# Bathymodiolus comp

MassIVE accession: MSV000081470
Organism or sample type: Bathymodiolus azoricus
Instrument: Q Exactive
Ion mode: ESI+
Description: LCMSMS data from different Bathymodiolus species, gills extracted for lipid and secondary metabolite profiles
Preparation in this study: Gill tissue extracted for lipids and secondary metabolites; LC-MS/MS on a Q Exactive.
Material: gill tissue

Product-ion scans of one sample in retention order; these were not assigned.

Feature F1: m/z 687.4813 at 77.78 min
(687.4813, 100),(504.1217, 1),(346.8924, 2),(278.8998, 1),(227.9528, 1),(226.9513, 11),(218.9210, 6),(216.9238, 8),(169.9952, 23),(158.9641, 10),(151.9855, 5),(132.1015, 1),(90.9770, 21),(85.9330, 1),(82.9455, 2),(80.9486, 6),(62.9824, 1)

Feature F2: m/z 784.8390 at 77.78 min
(524.7631, 22),(512.7286, 10),(511.7495, 8),(510.7500, 78),(496.7337, 27),(492.7398, 7),(293.8281, 6),(240.9668, 13),(226.9514, 78),(216.9230, 40),(191.9787, 9),(184.0733, 51),(158.9638, 54),(90.9771, 100),(82.9457, 8),(80.9485, 34),(67.0548, 7),(62.9825, 5)

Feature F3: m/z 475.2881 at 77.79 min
(475.2826, 100),(431.2189, 1),(429.2820, 7),(382.8382, 1),(339.1573, 5),(322.9511, 2),(313.1993, 1),(294.9951, 1),(261.8871, 1),(220.8840, 1),(149.0597, 1),(142.9382, 1),(107.0494, 2),(90.9771, 3),(80.9485, 2),(77.9694, 1),(62.9823, 1)

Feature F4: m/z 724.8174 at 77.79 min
(592.7023, 26),(590.7194, 31),(578.6848, 25),(576.7098, 45),(562.6922, 52),(549.8119, 32),(548.6747, 27),(544.7913, 30),(522.7344, 33),(519.7655, 32),(505.7486, 31),(504.7827, 40),(502.7431, 33),(486.7142, 26),(484.7337, 54),(482.7543, 98),(468.7386, 100),(456.7009, 56),(454.7226, 84),(226.9515, 37),(158.9642, 31),(90.9771, 75)

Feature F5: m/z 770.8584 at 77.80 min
(578.7994, 15),(572.8225, 25),(564.7791, 12),(558.8042, 13),(530.7767, 14),(516.7598, 32),(498.7498, 34),(496.7701, 70),(484.7366, 11),(483.7567, 10),(482.7543, 100),(481.7545, 12),(480.7549, 10),(470.7166, 13),(468.7390, 49),(454.7231, 16),(226.9516, 87),(216.9230, 16),(184.0732, 16),(158.9641, 31),(90.9771, 31),(80.9485, 11)

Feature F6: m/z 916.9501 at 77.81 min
(512.8506, 20),(499.8408, 7),(498.8349, 21),(484.8189, 19),(470.8019, 26),(456.7892, 22),(442.7733, 13),(427.9133, 16),(409.9026, 80),(396.8891, 8),(395.8867, 100),(381.8724, 45),(351.8605, 17),(350.8505, 7),(337.8456, 17),(333.8501, 14),(319.8336, 14),(226.9515, 86),(216.9239, 24),(158.9642, 37),(90.9771, 75),(80.9485, 17)

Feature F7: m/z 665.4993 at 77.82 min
(562.6898, 3),(559.4883, 11),(558.4854, 85),(548.6768, 5),(546.6589, 2),(541.4764, 9),(540.4752, 59),(226.9511, 8),(216.9229, 5),(198.9567, 7),(158.9639, 6),(148.0133, 100),(130.0029, 21),(101.9717, 2),(90.9770, 11),(80.9483, 4),(62.9824, 2)

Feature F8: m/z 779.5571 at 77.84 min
(779.5557, 100),(750.5538, 15),(749.5467, 97),(748.5381, 30),(733.5105, 5),(720.5383, 4),(719.5427, 23),(718.5245, 5),(705.5208, 13),(595.4688, 4),(271.0935, 5),(226.9512, 31),(218.9205, 5),(216.9221, 17),(164.0088, 13),(158.9639, 25),(146.9821, 14),(120.9664, 19),(90.9771, 47),(86.0970, 5),(80.9484, 12),(57.0707, 5)

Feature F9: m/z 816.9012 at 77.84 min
(510.7835, 19),(496.7697, 40),(495.8889, 100),(481.8743, 34),(469.8372, 18),(448.8218, 36),(437.8472, 29),(434.8092, 25),(432.8261, 20),(423.8288, 28),(420.7875, 27),(414.8159, 36),(406.7747, 17),(404.7961, 19),(400.8015, 30),(386.7831, 43),(372.7684, 27),(226.9514, 45),(216.9227, 27),(158.9641, 29),(90.9771, 64),(80.9485, 24)

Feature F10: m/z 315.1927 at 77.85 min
(270.2699, 4),(270.2426, 6),(269.2666, 34),(268.2636, 5),(255.2522, 3),(255.2137, 9),(255.1564, 5),(254.2478, 57),(254.2116, 100),(240.2306, 5),(220.8843, 4),(218.1908, 4),(197.9196, 5),(163.0057, 9),(144.9948, 6),(118.9432, 4),(116.9640, 5),(102.9484, 8),(90.9770, 5),(84.0813, 5),(80.9485, 3),(62.9826, 5)

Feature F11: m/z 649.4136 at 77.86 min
(649.4208, 100),(546.6803, 5),(533.6638, 2),(265.1649, 2),(240.9683, 6),(226.9515, 21),(218.9209, 2),(216.9238, 11),(198.9565, 1),(172.9809, 2),(158.9640, 16),(121.9319, 2),(90.9771, 36),(82.9452, 1),(80.9483, 11),(62.9824, 2),(52.0127, 1)

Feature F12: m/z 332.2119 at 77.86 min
(332.2123, 100),(322.9019, 2),(271.2728, 3),(270.2699, 35),(269.2668, 10),(268.2635, 4),(98.9846, 3)

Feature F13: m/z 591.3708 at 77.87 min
(591.3710, 100),(545.3599, 4),(501.6573, 1),(495.1488, 1),(392.1818, 1),(387.0128, 1),(295.9129, 1),(279.9224, 1),(226.9507, 8),(218.9196, 1),(216.9223, 4),(158.9640, 7),(142.9708, 1),(90.9771, 17),(82.9453, 1),(80.9484, 6)

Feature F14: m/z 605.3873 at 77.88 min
(605.3871, 100),(552.6359, 1),(494.7444, 1),(413.9110, 1),(405.8712, 1),(264.8520, 1),(226.9512, 3),(216.9226, 11),(206.8937, 2),(198.9566, 1),(158.9639, 4),(128.9537, 1),(90.9770, 8),(82.9451, 1),(80.9484, 6),(66.9388, 4),(62.9822, 1)

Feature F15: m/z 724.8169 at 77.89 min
(590.7197, 31),(576.7073, 39),(562.6934, 49),(560.6714, 27),(548.6769, 31),(546.6586, 27),(544.7922, 31),(522.7321, 35),(519.7643, 33),(504.7812, 40),(502.7425, 39),(484.7323, 47),(482.7542, 100),(474.7086, 28),(468.7386, 96),(456.7015, 47),(454.7229, 97),(440.7077, 35),(226.9513, 37),(216.9231, 26),(158.9641, 40),(90.9771, 67)

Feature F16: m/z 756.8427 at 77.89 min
(689.4919, 20),(688.4816, 93),(687.4716, 9),(482.7526, 7),(427.2095, 5),(383.1830, 6),(339.1575, 5),(260.8955, 5),(226.9517, 58),(218.9191, 6),(216.9225, 29),(213.9445, 5),(198.9571, 8),(184.0732, 41),(169.9959, 6),(168.9284, 5),(158.9639, 43),(128.8917, 5),(90.9770, 100),(84.0774, 4),(82.9456, 6),(80.9486, 34)

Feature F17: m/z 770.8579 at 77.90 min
(578.7986, 13),(572.8216, 27),(564.7814, 14),(558.8084, 13),(530.7745, 16),(528.7589, 10),(516.7592, 31),(498.7492, 27),(497.7660, 10),(496.7695, 77),(484.7320, 11),(482.7539, 100),(481.7590, 11),(470.7159, 13),(468.7378, 41),(454.7230, 14),(440.7083, 10),(226.9515, 91),(216.9230, 14),(184.0731, 13),(158.9642, 27),(90.9771, 32)

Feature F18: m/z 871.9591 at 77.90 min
(687.4755, 5),(496.8889, 18),(495.8891, 100),(494.8918, 6),(493.8938, 6),(483.8544, 7),(482.8737, 4),(481.8724, 36),(469.8289, 8),(467.8598, 5),(439.8280, 6),(437.8470, 14),(425.8128, 4),(423.8329, 16),(409.8215, 4),(369.9102, 5),(355.8934, 5),(226.9518, 45),(216.9227, 21),(158.9642, 32),(90.9770, 58),(80.9484, 15)

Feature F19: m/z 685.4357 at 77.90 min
(685.4364, 100),(558.2567, 1),(544.4427, 2),(543.4369, 2),(522.4621, 2),(521.4575, 2),(508.9013, 1),(227.9569, 1),(226.9514, 26),(218.9194, 19),(216.9226, 25),(208.8920, 4),(164.0083, 10),(158.9640, 22),(120.9665, 8),(91.9378, 1),(90.9770, 28),(87.9268, 1),(84.9269, 1),(82.9456, 5),(80.9484, 12),(62.9823, 1)

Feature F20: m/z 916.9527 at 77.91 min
(526.8666, 14),(512.8565, 13),(498.8332, 21),(484.8196, 21),(470.8023, 19),(456.7885, 22),(442.7730, 18),(427.9130, 16),(409.9030, 54),(396.8893, 7),(395.8862, 100),(381.8708, 43),(367.8553, 8),(363.8571, 8),(351.8598, 23),(337.8449, 22),(319.8329, 8),(226.9513, 80),(216.9228, 31),(158.9644, 48),(90.9771, 62),(80.9484, 17)

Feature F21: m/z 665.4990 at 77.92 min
(562.6918, 2),(559.4883, 12),(558.4859, 78),(548.6737, 4),(541.4802, 10),(540.4756, 63),(500.4839, 3),(226.9513, 9),(218.9204, 2),(216.9225, 5),(198.9571, 8),(158.9643, 6),(148.0134, 100),(130.0030, 21),(101.9722, 3),(90.9771, 11),(80.9485, 3)

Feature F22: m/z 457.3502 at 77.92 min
(457.3495, 100),(425.2148, 1),(392.7589, 1),(308.9716, 2),(308.8086, 1),(294.9553, 6),(293.9505, 1),(275.9390, 4),(268.9047, 1),(261.9221, 1),(247.9079, 1),(220.8837, 4),(219.8756, 1),(218.8666, 1),(203.8816, 3),(158.9639, 1),(129.0522, 10),(107.9672, 2),(90.9771, 7),(82.9455, 1),(80.9485, 4),(59.0499, 2)

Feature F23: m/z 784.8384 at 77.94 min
(668.7233, 6),(524.7648, 31),(512.7291, 10),(510.7481, 88),(496.7339, 29),(493.7603, 7),(482.7570, 9),(240.9683, 7),(226.9516, 73),(224.7423, 5),(216.9230, 49),(191.9774, 6),(184.0737, 53),(167.9795, 7),(158.9641, 70),(146.9816, 9),(90.9772, 100),(82.9454, 7),(80.9484, 31)

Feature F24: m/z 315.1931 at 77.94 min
(270.2711, 3),(270.2432, 6),(269.2667, 29),(268.2640, 4),(255.2522, 4),(255.2139, 7),(255.1562, 5),(254.2482, 52),(254.2120, 100),(240.2331, 4),(220.8840, 4),(215.0893, 4),(197.9203, 4),(163.0054, 10),(144.9949, 7),(132.9592, 4),(118.9434, 3),(116.9640, 4),(102.9486, 9),(90.9772, 4),(84.0812, 5),(62.9825, 5)

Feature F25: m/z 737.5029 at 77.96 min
(737.5026, 100),(710.9516, 1),(596.4767, 4),(595.4734, 1),(576.7053, 1),(574.7192, 1),(574.4908, 1),(339.1594, 1),(332.1345, 1),(226.9518, 14),(218.9207, 1),(216.9237, 5),(210.0910, 1),(198.9751, 4),(198.9580, 1),(164.0092, 5),(158.9640, 11),(120.9665, 2),(90.9771, 17),(82.9455, 2),(80.9485, 5),(62.9826, 2)

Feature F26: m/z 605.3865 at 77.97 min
(605.3876, 100),(248.9213, 1),(240.9104, 1),(226.9515, 4),(217.9236, 1),(216.9223, 10),(206.8935, 2),(167.0550, 2),(158.9642, 4),(128.9538, 1),(91.0580, 2),(90.9771, 9),(82.9454, 1),(80.9484, 6)

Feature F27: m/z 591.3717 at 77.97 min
(591.3701, 100),(545.3644, 7),(466.8172, 1),(339.1586, 1),(226.9512, 6),(216.9219, 4),(164.9199, 1),(158.9635, 6),(90.9771, 16),(82.9453, 1),(82.9055, 1),(80.9485, 6)

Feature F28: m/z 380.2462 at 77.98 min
(380.2471, 75),(336.8029, 34),(326.8191, 27),(318.2770, 21),(313.8104, 24),(309.8161, 28),(308.8072, 57),(307.8046, 19),(297.8167, 31),(281.8218, 32),(267.9619, 19),(235.0261, 41),(225.8860, 21),(219.8757, 28),(203.8813, 29),(197.9618, 23),(158.9648, 30),(107.9672, 48),(105.0339, 18),(90.9773, 100),(80.9484, 35),(57.0707, 30)

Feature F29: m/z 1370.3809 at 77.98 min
(1370.3865, 100),(1337.9368, 4),(826.5663, 5),(687.4758, 6),(561.3089, 3),(348.3670, 4),(226.9516, 41),(218.9203, 3),(216.9237, 13),(158.9641, 24),(126.8965, 3)

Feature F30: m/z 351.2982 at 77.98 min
(351.2986, 14),(340.9146, 4),(336.2736, 5),(292.2616, 4),(291.2483, 8),(290.2454, 100),(274.9794, 12),(272.9825, 7),(196.9752, 4),(139.0152, 8)

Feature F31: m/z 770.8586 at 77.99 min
(578.7972, 16),(572.8222, 22),(564.7819, 12),(558.8052, 13),(530.7748, 17),(516.7598, 36),(512.7623, 10),(498.7496, 34),(496.7698, 86),(488.7271, 10),(484.7339, 11),(483.7551, 11),(482.7543, 100),(481.7583, 10),(470.7142, 15),(468.7383, 50),(454.7235, 14),(226.9514, 94),(216.9227, 15),(184.0728, 11),(158.9641, 26),(90.9770, 27)

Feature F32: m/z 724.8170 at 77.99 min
(594.6790, 27),(590.7285, 28),(578.6892, 28),(576.7062, 40),(562.6929, 46),(560.6732, 32),(549.8118, 28),(544.7885, 35),(522.7313, 32),(519.7631, 35),(504.7821, 35),(502.7405, 37),(484.7332, 40),(482.7550, 100),(468.7382, 93),(456.7018, 52),(454.7226, 82),(440.7055, 32),(226.9515, 40),(158.9643, 30),(90.9771, 73),(80.9484, 27)

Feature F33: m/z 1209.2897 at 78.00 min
(1209.2899, 100),(371.4428, 1),(301.0586, 1),(226.9514, 8),(216.9251, 2),(158.9643, 6),(158.8101, 1),(90.9771, 8)

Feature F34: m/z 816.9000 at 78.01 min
(496.7715, 50),(495.8900, 100),(494.8952, 19),(481.8743, 33),(469.8389, 19),(448.8222, 44),(437.8478, 19),(434.8059, 37),(428.8339, 26),(423.8316, 25),(420.7914, 23),(414.8155, 37),(406.7745, 30),(400.8003, 35),(386.7848, 41),(372.7701, 33),(358.7538, 25),(226.9519, 53),(216.9221, 31),(158.9642, 29),(90.9770, 66),(80.9485, 19)

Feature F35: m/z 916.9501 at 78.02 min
(512.8478, 21),(498.8356, 19),(484.8204, 24),(470.8026, 27),(456.7886, 24),(442.7729, 15),(427.9146, 16),(413.8974, 13),(409.9026, 82),(396.8884, 16),(395.8866, 100),(381.8712, 46),(363.8602, 14),(351.8573, 14),(350.8518, 8),(337.8441, 29),(319.8338, 15),(226.9514, 89),(216.9227, 37),(158.9642, 49),(90.9771, 81),(80.9483, 24)

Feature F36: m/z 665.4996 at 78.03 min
(559.4895, 12),(558.4858, 77),(552.6337, 3),(548.6761, 5),(541.4794, 9),(540.4753, 60),(226.9516, 9),(216.9226, 5),(198.9566, 7),(158.9640, 7),(148.0135, 100),(130.0031, 22),(101.9720, 3),(90.9772, 12),(80.9485, 4)

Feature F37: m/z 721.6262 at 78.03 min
(721.6229, 50),(615.5495, 10),(614.5465, 51),(596.5350, 42),(589.7135, 8),(575.6958, 6),(574.7089, 7),(480.7547, 6),(466.7403, 5),(458.7126, 5),(452.7265, 8),(378.7707, 5),(367.9888, 5),(226.9514, 57),(216.9226, 32),(158.9641, 50),(148.0135, 64),(130.0032, 6),(90.9771, 100),(82.9456, 7),(80.9484, 32),(67.0771, 39)

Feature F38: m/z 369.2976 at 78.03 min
(369.2982, 100),(345.8633, 2),(344.8635, 6),(340.9142, 3),(326.8526, 4),(308.8414, 4),(307.2447, 2),(305.8703, 2),(301.1413, 3),(297.8633, 2),(297.8162, 3),(285.8170, 2),(256.9311, 2),(232.9082, 6),(203.8813, 4),(183.0634, 4),(164.9207, 10),(101.0603, 4),(90.9772, 13),(82.9454, 2),(80.9484, 4),(59.0499, 2)

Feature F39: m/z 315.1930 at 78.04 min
(270.2700, 5),(270.2423, 5),(269.2667, 33),(268.2639, 4),(255.2513, 3),(255.2150, 5),(255.1567, 4),(254.2480, 52),(254.2117, 100),(240.2324, 4),(220.8839, 4),(218.8684, 2),(197.9201, 4),(163.0057, 8),(144.9952, 5),(116.9642, 6),(102.9487, 9),(90.9773, 3),(84.9379, 3),(84.0814, 6),(80.9482, 3),(62.9824, 4)

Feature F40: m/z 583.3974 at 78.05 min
(583.3972, 100),(515.2642, 16),(443.4052, 2),(398.8849, 2),(384.8994, 2),(351.1576, 2),(334.1332, 2),(310.8526, 3),(294.9607, 2),(243.9434, 3),(226.9514, 21),(216.9236, 4),(164.9216, 4),(158.9644, 19),(130.1696, 2),(107.9672, 4),(90.9771, 31),(82.9454, 2),(80.9484, 16),(77.8830, 2),(77.0779, 2)

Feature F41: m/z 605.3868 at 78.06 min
(605.3878, 100),(226.9520, 4),(216.9226, 12),(206.8934, 2),(198.9580, 1),(167.0556, 1),(158.9644, 4),(91.0580, 1),(90.9772, 10),(82.9453, 1),(80.9485, 7)

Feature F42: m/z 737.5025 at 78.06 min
(737.5034, 100),(596.4730, 3),(595.4708, 2),(560.6927, 1),(494.7390, 1),(339.1596, 2),(300.8123, 1),(226.9517, 14),(218.9199, 1),(216.9227, 7),(198.9753, 4),(198.9580, 1),(164.0089, 2),(158.9642, 9),(120.9665, 2),(90.9771, 17),(85.1015, 1),(84.9071, 1),(83.0863, 1),(82.9457, 2),(80.9482, 6),(62.9825, 1)

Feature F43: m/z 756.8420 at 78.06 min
(689.4883, 22),(688.4845, 98),(240.9667, 5),(226.9518, 70),(218.9200, 9),(216.9226, 33),(186.8057, 5),(184.0732, 39),(169.9961, 8),(158.9642, 43),(90.9771, 100),(82.9455, 5),(81.0706, 4),(80.9484, 28),(62.9825, 4)

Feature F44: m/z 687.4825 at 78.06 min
(687.4819, 100),(294.7585, 1),(226.9518, 12),(218.9198, 8),(216.9219, 8),(169.9955, 20),(158.9640, 13),(151.9852, 5),(90.9771, 20),(82.9455, 2),(80.9485, 9),(62.9823, 1)

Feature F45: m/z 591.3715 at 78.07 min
(591.3706, 100),(571.8004, 1),(545.3614, 3),(409.2986, 1),(364.7756, 1),(247.7781, 1),(226.9512, 7),(218.9179, 1),(216.9224, 5),(198.9568, 1),(178.9000, 1),(164.9199, 1),(158.9637, 5),(90.9771, 14),(80.9481, 4),(71.0863, 1),(66.9811, 1),(62.9824, 1),(60.0815, 1)

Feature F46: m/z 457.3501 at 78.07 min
(457.3502, 100),(336.8008, 1),(326.9850, 1),(312.9692, 1),(309.8130, 1),(308.9755, 1),(294.9563, 4),(275.9392, 3),(250.8953, 1),(247.9089, 1),(220.8844, 4),(219.8768, 2),(208.8836, 1),(203.8820, 3),(164.9206, 1),(158.9650, 1),(129.0523, 8),(107.9673, 1),(90.9772, 8),(80.9485, 4),(66.9179, 5),(59.0499, 1)

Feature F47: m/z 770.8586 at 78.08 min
(578.7947, 14),(572.8237, 23),(564.7783, 11),(558.8088, 14),(530.7776, 13),(528.7577, 10),(516.7599, 32),(512.7647, 10),(498.7483, 27),(496.7700, 67),(488.7296, 11),(484.7321, 16),(482.7541, 100),(481.7591, 12),(470.7169, 10),(468.7387, 49),(454.7230, 14),(226.9515, 98),(216.9230, 16),(184.0733, 13),(158.9640, 28),(90.9771, 30)

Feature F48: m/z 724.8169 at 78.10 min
(622.7123, 25),(592.7023, 27),(590.7159, 28),(578.6876, 28),(576.7054, 46),(562.6913, 43),(560.6733, 25),(544.7928, 26),(522.7305, 27),(519.7650, 27),(505.7493, 25),(504.7814, 39),(502.7433, 41),(486.7108, 23),(484.7334, 42),(482.7544, 89),(468.7383, 100),(456.7032, 43),(454.7222, 72),(226.9518, 32),(158.9640, 34),(90.9770, 55)

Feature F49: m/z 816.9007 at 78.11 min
(496.7694, 34),(495.8889, 100),(481.8752, 28),(469.8384, 21),(448.8240, 39),(434.8044, 40),(432.8252, 21),(428.8301, 21),(423.8309, 19),(420.7898, 30),(414.8143, 37),(406.7744, 25),(404.7951, 18),(400.8006, 29),(392.7588, 20),(386.7840, 35),(372.7683, 23),(226.9514, 59),(216.9226, 21),(158.9640, 28),(90.9770, 58),(80.9483, 27)

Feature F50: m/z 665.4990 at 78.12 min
(559.4899, 12),(558.4857, 80),(548.6780, 4),(541.4787, 8),(540.4752, 61),(500.4814, 3),(226.9513, 9),(216.9224, 4),(198.9570, 7),(158.9640, 6),(148.0133, 100),(130.0029, 21),(101.9718, 2),(90.9771, 10),(80.9484, 4)

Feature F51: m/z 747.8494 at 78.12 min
(687.4858, 21),(607.5112, 11),(555.7875, 33),(549.8117, 24),(541.7708, 29),(519.7646, 38),(507.7636, 22),(505.7472, 21),(493.7493, 9),(491.7361, 9),(490.7628, 8),(339.1574, 8),(226.9517, 61),(216.9235, 32),(213.9452, 8),(198.9565, 9),(164.0089, 12),(158.9637, 51),(120.9662, 11),(90.9771, 100),(82.9456, 9),(80.9485, 45)

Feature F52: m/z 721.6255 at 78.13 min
(721.6239, 100),(615.5532, 8),(614.5449, 18),(596.5422, 13),(553.7286, 5),(527.2393, 5),(516.7789, 5),(454.7170, 7),(393.9781, 4),(317.2596, 5),(306.6814, 4),(226.9513, 18),(216.9232, 14),(176.9617, 4),(158.9644, 23),(148.0132, 37),(90.9772, 39),(80.9484, 8)

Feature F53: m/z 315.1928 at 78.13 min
(270.2711, 4),(270.2430, 5),(269.2668, 31),(268.2648, 4),(255.2515, 3),(255.2145, 7),(255.1572, 4),(254.2483, 49),(254.2121, 100),(240.2330, 4),(215.0895, 4),(163.0060, 9),(144.9952, 6),(118.9434, 4),(116.9642, 4),(102.9485, 9),(90.9772, 4),(84.0814, 5),(80.9484, 4),(62.9825, 4)

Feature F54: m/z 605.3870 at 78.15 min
(605.3872, 100),(267.7069, 1),(263.1349, 1),(248.9226, 1),(226.9510, 5),(218.9199, 1),(216.9226, 13),(206.8936, 3),(198.9564, 1),(158.9641, 4),(128.9534, 1),(90.9771, 8),(82.9454, 1),(80.9484, 7),(62.9821, 1),(59.0498, 1)

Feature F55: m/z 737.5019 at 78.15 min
(737.5004, 100),(596.4734, 4),(595.4708, 1),(545.2383, 1),(496.7285, 1),(483.2070, 1),(383.1834, 1),(339.1563, 1),(330.9324, 1),(237.0105, 1),(226.9517, 13),(216.9232, 6),(198.9747, 5),(198.9581, 1),(169.1878, 1),(164.0090, 5),(158.9637, 7),(138.8946, 1),(120.9660, 2),(95.0862, 1),(90.9771, 21),(80.9485, 6)

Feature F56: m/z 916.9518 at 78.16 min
(526.8648, 14),(512.8512, 18),(498.8349, 22),(484.8187, 17),(470.8030, 30),(468.8178, 9),(456.7868, 32),(442.7705, 14),(413.8954, 8),(409.9018, 90),(395.8870, 100),(381.8701, 64),(351.8603, 20),(337.8444, 23),(333.8500, 13),(319.8353, 26),(226.9515, 85),(218.9218, 12),(216.9223, 29),(158.9642, 43),(90.9771, 76),(80.9483, 20)

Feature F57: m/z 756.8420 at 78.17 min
(689.4896, 23),(688.4861, 100),(687.4791, 18),(544.7944, 6),(427.2115, 6),(365.3059, 6),(263.0597, 6),(237.0001, 9),(232.9077, 5),(226.9513, 74),(224.9621, 5),(218.9205, 7),(216.9224, 40),(213.9445, 6),(208.9173, 6),(198.9573, 5),(184.0737, 30),(158.9640, 44),(146.9810, 7),(90.9772, 84),(82.9454, 7),(80.9485, 23)

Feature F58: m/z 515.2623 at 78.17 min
(515.2624, 100),(472.2883, 1),(447.2935, 1),(417.3257, 1),(400.7236, 1),(398.7480, 2),(398.7010, 1),(395.3144, 2),(386.7501, 1),(310.8493, 1),(308.8084, 1),(285.8157, 1),(226.9515, 4),(176.9921, 1),(175.9545, 1),(164.9203, 4),(158.9643, 5),(107.9671, 4),(90.9770, 11),(82.9457, 1),(80.9482, 5),(59.0498, 4)

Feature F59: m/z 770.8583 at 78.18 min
(578.7972, 15),(572.8234, 27),(564.7815, 12),(558.8054, 14),(530.7758, 15),(516.7598, 30),(498.7483, 31),(496.7693, 63),(495.7758, 9),(484.7323, 12),(482.7539, 100),(472.6951, 10),(470.7189, 11),(468.7383, 43),(454.7242, 17),(440.7046, 10),(226.9514, 91),(216.9230, 21),(184.0734, 13),(158.9639, 29),(90.9771, 34),(80.9484, 11)

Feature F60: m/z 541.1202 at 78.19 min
(541.1212, 100),(522.2957, 2),(429.3293, 2),(398.0136, 2),(390.7357, 2),(386.7563, 2),(355.1376, 3),(309.8166, 2),(226.9523, 9),(218.9192, 4),(216.9227, 4),(200.9528, 12),(164.9207, 3),(158.9643, 11),(128.9543, 2),(101.0601, 4),(90.9772, 24),(82.9454, 8),(80.9484, 16),(64.9782, 2),(64.9089, 2),(59.0499, 8)

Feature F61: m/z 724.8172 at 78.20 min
(622.7121, 26),(592.6998, 25),(578.6885, 26),(576.7064, 47),(562.6915, 40),(549.8101, 30),(548.6774, 27),(544.7896, 30),(522.7326, 24),(519.7645, 29),(505.7447, 26),(504.7798, 31),(502.7430, 39),(484.7340, 44),(482.7535, 85),(474.7131, 26),(468.7381, 100),(456.7021, 50),(454.7220, 75),(226.9521, 36),(158.9642, 35),(90.9771, 58)

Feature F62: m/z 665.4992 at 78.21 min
(562.6894, 3),(559.4895, 13),(558.4855, 85),(548.6743, 4),(541.4785, 9),(540.4749, 58),(500.4833, 3),(226.9514, 8),(216.9227, 4),(198.9568, 8),(158.9640, 7),(148.0133, 100),(130.0029, 21),(101.9719, 3),(90.9771, 10),(80.9485, 4),(66.9402, 3),(62.9823, 2)

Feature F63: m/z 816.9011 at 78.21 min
(510.7841, 15),(496.7703, 39),(495.8888, 100),(483.8528, 18),(482.7543, 16),(481.8736, 32),(448.8236, 34),(439.8280, 18),(437.8487, 20),(434.8044, 32),(423.8322, 29),(420.7915, 16),(414.8136, 40),(406.7749, 23),(400.8006, 36),(386.7844, 31),(372.7678, 32),(226.9513, 52),(216.9236, 32),(158.9637, 43),(90.9771, 71),(80.9482, 23)
